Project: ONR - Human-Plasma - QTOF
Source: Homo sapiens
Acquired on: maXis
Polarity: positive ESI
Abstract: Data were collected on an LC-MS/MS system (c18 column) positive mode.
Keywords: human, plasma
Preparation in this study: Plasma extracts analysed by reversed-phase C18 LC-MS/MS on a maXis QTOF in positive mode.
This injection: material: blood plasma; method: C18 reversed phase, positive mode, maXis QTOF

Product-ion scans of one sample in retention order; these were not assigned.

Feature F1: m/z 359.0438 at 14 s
peak;MZ;height [%]
1;126.973;7
2;132.003;20
3;146.019;13
4;175.045;8
5;189.062;7
6;199.990;34
7;204.024;25
8;226.006;8
9;243.033;7
10;255.034;21
11;257.048;21
12;269.048;100
13;270.053;8
14;271.062;5
15;287.059;6
16;301.039;37
17;315.054;9
18;359.044;65

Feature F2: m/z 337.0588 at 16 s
peak;MZ;height [%]
1;132.002;57
2;138.051;13
3;146.018;47
4;160.033;12
5;175.044;23
6;178.007;23
7;189.060;8
8;203.074;32
9;204.023;83
10;217.053;11
11;221.049;13
12;221.084;9
13;233.048;19
14;235.064;8
15;247.062;9
16;261.045;17
17;279.054;79
18;337.059;100

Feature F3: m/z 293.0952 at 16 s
peak;MZ;height [%]
1;74.059;3
2;86.059;10
3;88.039;5
4;102.054;5
5;104.070;3
6;114.054;19
7;132.064;100
8;133.068;5
9;160.059;53
10;161.062;3

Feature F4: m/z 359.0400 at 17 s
peak;MZ;height [%]
1;126.973;8
2;132.002;30
3;134.017;7
4;144.985;7
5;146.017;22
6;199.989;45
7;204.023;30
8;226.005;11
9;243.032;9
10;255.032;28
11;257.045;18
12;269.046;100
13;270.050;10
14;287.053;6
15;301.035;42
16;302.038;7
17;315.049;8
18;359.040;59

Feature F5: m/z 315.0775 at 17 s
peak;MZ;height [%]
1;124.037;1
2;132.064;1
3;137.104;1
4;138.051;2
5;154.010;2
6;156.025;1
7;160.060;1
8;166.070;1
9;182.041;23
10;183.044;1
11;199.068;1
12;211.067;1
13;239.061;4
14;256.064;1
15;257.072;17
16;258.077;1
17;271.088;1
18;315.077;100

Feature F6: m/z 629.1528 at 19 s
peak;MZ;height [%]
1;160.060;6
2;204.024;3
3;233.052;3
4;247.068;2
5;279.055;4
6;315.081;13
7;316.085;4
8;331.045;5
9;337.063;100
10;338.066;16
11;339.066;2
12;353.032;2
13;393.020;2
14;537.019;3

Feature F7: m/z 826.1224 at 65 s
peak;MZ;height [%]
1;188.070;29
2;205.100;15
3;249.064;7
4;622.030;100
5;623.035;12
6;624.031;3

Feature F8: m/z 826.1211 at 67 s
peak;MZ;height [%]
1;188.072;34
2;205.097;12
3;249.061;5
4;383.803;3
5;622.029;100
6;623.035;17

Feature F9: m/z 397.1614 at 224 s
peak;MZ;height [%]
1;198.998;1
2;361.185;7
3;362.187;1
4;397.161;100

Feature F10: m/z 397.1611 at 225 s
peak;MZ;height [%]
1;194.938;1
2;361.182;8
3;362.188;1
4;397.160;100

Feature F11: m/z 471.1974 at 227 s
peak;MZ;height [%]
1;114.067;1
2;156.077;1
3;254.104;1
4;285.132;1
5;311.086;1
6;318.065;1
7;353.093;1
8;435.220;10
9;436.227;2
10;437.232;1
11;471.197;100

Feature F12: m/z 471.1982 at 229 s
peak;MZ;height [%]
1;114.067;6
2;134.059;2
3;156.077;11
4;254.107;3
5;270.094;2
6;353.085;3
7;435.222;11
8;471.197;100

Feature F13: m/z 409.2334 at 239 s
peak;MZ;height [%]
1;69.046;9
2;93.071;5
3;137.096;6
4;177.127;4
5;263.175;14
6;264.188;5
7;409.235;100

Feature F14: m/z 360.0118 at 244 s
peak;MZ;height [%]
1;123.117;100
2;127.039;97
3;160.069;94
4;227.135;79

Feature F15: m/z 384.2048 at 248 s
peak;MZ;height [%]
1;120.080;8
2;331.219;9
3;381.696;7
4;384.204;100

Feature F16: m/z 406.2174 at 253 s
peak;MZ;height [%]
1;133.084;5
2;246.186;16
3;277.098;5
4;406.216;100

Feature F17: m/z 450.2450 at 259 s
peak;MZ;height [%]
1;207.053;2
2;233.078;3
3;304.192;3
4;403.219;2
5;447.225;2
6;447.736;9
7;450.245;100

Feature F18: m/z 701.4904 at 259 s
peak;MZ;height [%]
1;135.002;2
2;226.948;3
3;644.011;21
4;645.007;3
5;701.493;100

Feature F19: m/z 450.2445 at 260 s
peak;MZ;height [%]
1;89.061;5
2;304.194;7
3;450.243;100

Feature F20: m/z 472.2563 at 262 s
peak;MZ;height [%]
1;89.057;2
2;133.085;6
3;205.045;1
4;290.210;3
5;469.203;2
6;469.250;5
7;469.746;3
8;472.255;100

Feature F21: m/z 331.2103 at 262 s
peak;MZ;height [%]
1;148.901;5
2;329.193;19
3;331.210;100

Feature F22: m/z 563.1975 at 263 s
peak;MZ;height [%]
1;345.184;1
2;491.252;2
3;527.225;7
4;528.225;3
5;529.223;2
6;560.307;1
7;563.200;100

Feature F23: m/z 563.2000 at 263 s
peak;MZ;height [%]
1;275.104;2
2;389.229;3
3;491.250;2
4;527.230;8
5;528.232;3
6;529.226;4
7;530.217;2
8;563.199;100

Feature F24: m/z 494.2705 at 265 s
peak;MZ;height [%]
1;177.113;2
2;207.048;2
3;320.132;3
4;332.224;4
5;453.187;2
6;455.187;3
7;491.163;28
8;491.261;4
9;491.766;2
10;492.163;15
11;492.249;3
12;492.298;8
13;492.355;3
14;494.270;100

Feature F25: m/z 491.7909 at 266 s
peak;MZ;height [%]
1;453.188;13
2;455.188;5
3;489.164;100
4;490.168;23

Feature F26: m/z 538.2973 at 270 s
peak;MZ;height [%]
1;90.975;1
2;135.079;2
3;177.114;1
4;240.122;1
5;535.788;2
6;538.296;100

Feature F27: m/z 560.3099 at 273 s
peak;MZ;height [%]
1;135.004;5
2;560.307;100

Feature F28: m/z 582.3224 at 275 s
peak;MZ;height [%]
1;280.936;5
2;582.320;100

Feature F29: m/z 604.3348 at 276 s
peak;MZ;height [%]
1;603.326;3
2;604.334;100

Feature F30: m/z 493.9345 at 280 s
peak;MZ;height [%]
1;346.240;10
2;364.250;5
3;491.192;6
4;492.297;100

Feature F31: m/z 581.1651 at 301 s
peak;MZ;height [%]
1;262.965;4
2;545.200;11
3;547.192;9
4;578.323;6
5;581.165;100

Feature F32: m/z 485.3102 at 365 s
peak;MZ;height [%]
1;80.946;7
2;483.288;16
3;483.337;5
4;485.308;100

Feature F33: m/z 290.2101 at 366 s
peak;MZ;height [%]
1;88.074;5
2;102.091;7
3;106.086;6
4;244.264;5
5;270.282;26
6;288.291;100

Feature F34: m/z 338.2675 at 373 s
peak;MZ;height [%]
1;95.086;5
2;336.254;13
3;338.267;100

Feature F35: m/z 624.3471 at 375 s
peak;MZ;height [%]
1;255.211;19
2;256.216;3
3;273.223;5
4;393.972;2
5;449.253;4
6;477.989;4
7;540.005;12
8;558.014;4
9;622.029;100

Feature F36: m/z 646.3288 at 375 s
peak;MZ;height [%]
1;179.067;4
2;199.019;3
3;451.281;15
4;452.288;4
5;469.292;100
6;470.296;32
7;471.301;6
8;511.304;7
9;646.325;14

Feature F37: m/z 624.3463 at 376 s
peak;MZ;height [%]
1;255.211;6
2;455.987;2
3;475.995;2
4;477.992;5
5;540.005;11
6;558.015;4
7;622.029;100

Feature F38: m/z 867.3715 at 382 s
peak;MZ;height [%]
1;437.198;6
2;453.168;100
3;454.171;26
4;455.168;12
5;456.177;3

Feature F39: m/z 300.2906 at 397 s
peak;MZ;height [%]
1;104.072;18
2;117.068;4
3;300.290;100

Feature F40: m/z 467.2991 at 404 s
peak;MZ;height [%]
1;351.185;4
2;464.270;4
3;465.282;16
4;467.299;100

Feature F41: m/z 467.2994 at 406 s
peak;MZ;height [%]
1;81.074;5
2;305.254;5
3;464.277;6
4;465.238;7
5;465.283;24
6;467.297;100

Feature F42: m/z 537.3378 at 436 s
peak;MZ;height [%]
1;135.082;3
2;320.260;3
3;537.338;100

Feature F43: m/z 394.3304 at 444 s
peak;MZ;height [%]
1;392.315;5
2;394.330;100

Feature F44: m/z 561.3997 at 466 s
peak;MZ;height [%]
1;107.085;3
2;282.286;3
3;310.313;3
4;559.375;3
5;561.398;100

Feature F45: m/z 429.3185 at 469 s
peak;MZ;height [%]
1;90.980;5
2;290.944;5
3;311.295;16
4;339.224;6
5;340.225;5
6;343.225;9
7;429.319;100

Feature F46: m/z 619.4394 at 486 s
peak;MZ;height [%]
1;125.992;6
2;289.945;9
3;290.925;6
4;291.938;7
5;331.956;15
6;351.960;9
7;353.956;7
8;393.974;23
9;413.975;17
10;415.974;16
11;455.990;15
12;457.987;6
13;475.994;20
14;477.989;40
15;540.007;100
16;541.012;10
17;558.017;40
18;619.439;99

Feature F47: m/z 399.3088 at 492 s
peak;MZ;height [%]
1;310.310;3
2;311.296;13
3;343.218;4
4;375.349;4
5;399.309;100

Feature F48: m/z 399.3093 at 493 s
peak;MZ;height [%]
1;121.100;3
2;123.082;4
3;311.296;11
4;312.299;4
5;343.223;9
6;399.309;100

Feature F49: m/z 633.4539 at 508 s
peak;MZ;height [%]
1;519.258;10
2;631.457;5
3;633.453;100

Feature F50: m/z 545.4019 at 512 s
peak;MZ;height [%]
1;142.940;5
2;543.298;5
3;545.402;100

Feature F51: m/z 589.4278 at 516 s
peak;MZ;height [%]
1;343.229;4
2;345.239;10
3;519.262;4
4;587.550;52
5;589.431;100

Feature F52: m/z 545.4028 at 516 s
peak;MZ;height [%]
1;543.369;3
2;545.402;100

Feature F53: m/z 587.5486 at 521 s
peak;MZ;height [%]
1;584.384;5
2;587.549;100

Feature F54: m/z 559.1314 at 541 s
peak;MZ;height [%]
1;123.045;4
2;559.130;100

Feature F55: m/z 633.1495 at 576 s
peak;MZ;height [%]
1;184.889;2
2;223.064;3
3;281.050;2
4;295.153;2
5;311.296;2
6;355.066;2
7;357.070;5
8;371.098;2
9;633.148;100

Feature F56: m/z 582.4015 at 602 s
peak;MZ;height [%]
1;184.887;16
2;223.096;6
3;242.846;8
4;283.264;6
5;284.816;5
6;299.139;6
7;579.353;14
8;579.667;19
9;580.599;11
10;582.402;100

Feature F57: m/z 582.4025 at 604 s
peak;MZ;height [%]
1;82.945;5
2;184.892;8
3;242.846;6
4;443.315;6
5;578.667;5
6;579.661;13
7;580.666;4
8;582.401;100

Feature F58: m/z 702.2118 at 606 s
peak;MZ;height [%]
1;149.045;16
2;167.053;15
3;223.064;29
4;225.044;32
5;266.996;17
6;284.814;18
7;285.010;28
8;299.062;41
9;341.017;21
10;355.070;100
11;356.070;38
12;357.066;28
13;359.028;49
14;360.030;17
15;371.106;30
16;373.104;15
17;429.092;21
18;445.121;17

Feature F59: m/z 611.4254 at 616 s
peak;MZ;height [%]
1;162.907;3
2;184.890;5
3;209.081;4
4;251.121;3
5;283.262;6
6;284.266;3
7;355.073;3
8;611.422;100

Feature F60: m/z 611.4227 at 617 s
peak;MZ;height [%]
1;184.890;6
2;255.231;6
3;283.264;14
4;609.360;5
5;611.424;100

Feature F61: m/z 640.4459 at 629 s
peak;MZ;height [%]
1;123.041;7
2;137.058;8
3;184.890;14
4;209.079;6
5;283.263;17
6;284.815;9
7;311.293;14
8;312.294;5
9;640.445;100

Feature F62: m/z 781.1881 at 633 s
peak;MZ;height [%]
1;223.065;4
2;267.003;4
3;281.050;2
4;282.047;2
5;283.054;2
6;284.813;3
7;299.062;4
8;301.062;3
9;355.069;7
10;356.072;3
11;357.067;6
12;358.070;4
13;359.023;3
14;362.027;2
15;371.098;4
16;373.105;2
17;433.087;2
18;781.185;100

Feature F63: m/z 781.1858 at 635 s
peak;MZ;height [%]
1;73.048;3
2;107.969;2
3;123.040;3
4;223.062;3
5;224.066;2
6;281.053;2
7;284.817;3
8;285.019;2
9;299.063;2
10;300.062;2
11;301.062;3
12;355.070;9
13;356.071;6
14;357.067;5
15;359.030;3
16;360.025;3
17;361.019;4
18;781.187;100

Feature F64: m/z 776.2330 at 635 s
peak;MZ;height [%]
1;167.055;10
2;223.064;25
3;225.045;14
4;267.000;11
5;281.050;14
6;285.009;13
7;299.063;30
8;341.019;17
9;355.069;100
10;356.073;25
11;357.068;13
12;359.030;27
13;360.034;16
14;361.036;12
15;371.102;25
16;372.106;10
17;429.091;24
18;430.086;10

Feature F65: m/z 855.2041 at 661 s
peak;MZ;height [%]
1;167.057;6
2;223.061;8
3;282.057;5
4;285.007;7
5;299.061;14
6;301.057;7
7;355.070;36
8;356.072;21
9;357.069;17
10;358.067;12
11;359.036;7
12;371.105;6
13;372.106;6
14;373.099;8
15;429.084;5
16;431.084;7
17;445.120;5
18;855.203;100

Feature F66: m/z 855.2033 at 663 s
peak;MZ;height [%]
1;149.044;7
2;223.063;7
3;285.010;7
4;299.064;17
5;301.058;11
6;341.019;9
7;355.070;38
8;356.069;23
9;357.067;25
10;359.029;12
11;360.027;7
12;371.100;12
13;372.103;14
14;373.097;10
15;429.089;10
16;430.092;8
17;431.081;13
18;855.206;100

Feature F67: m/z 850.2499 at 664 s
peak;MZ;height [%]
1;197.081;7
2;223.064;22
3;281.051;21
4;297.080;9
5;299.060;24
6;301.059;10
7;341.016;13
8;355.070;100
9;356.071;31
10;357.069;26
11;359.027;24
12;360.035;9
13;371.100;22
14;372.097;8
15;373.093;12
16;429.092;14
17;430.087;10
18;445.121;13

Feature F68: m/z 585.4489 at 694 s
peak;MZ;height [%]
1;64.979;5
2;82.944;5
3;123.042;9
4;132.987;5
5;137.057;5
6;181.084;9
7;209.076;8
8;211.092;6
9;251.120;5
10;267.117;7
11;529.389;5
12;582.296;5
13;582.387;9
14;583.370;8
15;585.452;100

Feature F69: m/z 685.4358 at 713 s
peak;MZ;height [%]
1;685.435;100

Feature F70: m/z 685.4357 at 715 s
peak;MZ;height [%]
1;685.435;100

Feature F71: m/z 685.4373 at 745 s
peak;MZ;height [%]
1;158.966;4
2;163.002;5
3;181.084;4
4;184.889;6
5;209.079;4
6;216.921;4
7;255.121;8
8;431.098;4
9;682.422;3
10;683.436;9
11;683.591;3
12;683.637;3
13;685.432;100

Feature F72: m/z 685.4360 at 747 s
peak;MZ;height [%]
1;80.949;4
2;123.042;3
3;181.083;3
4;209.078;4
5;211.093;5
6;226.949;9
7;238.115;4
8;343.216;4
9;683.443;5
10;683.618;3
11;685.435;100

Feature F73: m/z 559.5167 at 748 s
peak;MZ;height [%]
1;123.041;7
2;132.986;4
3;137.051;3
4;158.963;11
5;181.087;3
6;184.891;4
7;189.049;5
8;197.082;3
9;205.049;4
10;211.095;4
11;218.919;4
12;223.092;4
13;226.953;3
14;237.112;3
15;267.123;3
16;305.064;4
17;557.443;4
18;559.517;100

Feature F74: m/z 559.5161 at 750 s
peak;MZ;height [%]
1;80.949;3
2;90.976;4
3;107.969;3
4;123.042;6
5;158.965;6
6;161.015;3
7;175.038;4
8;189.051;4
9;197.082;3
10;255.122;4
11;287.084;3
12;323.144;3
13;325.123;3
14;337.198;4
15;557.305;4
16;557.409;5
17;557.494;3
18;559.516;100
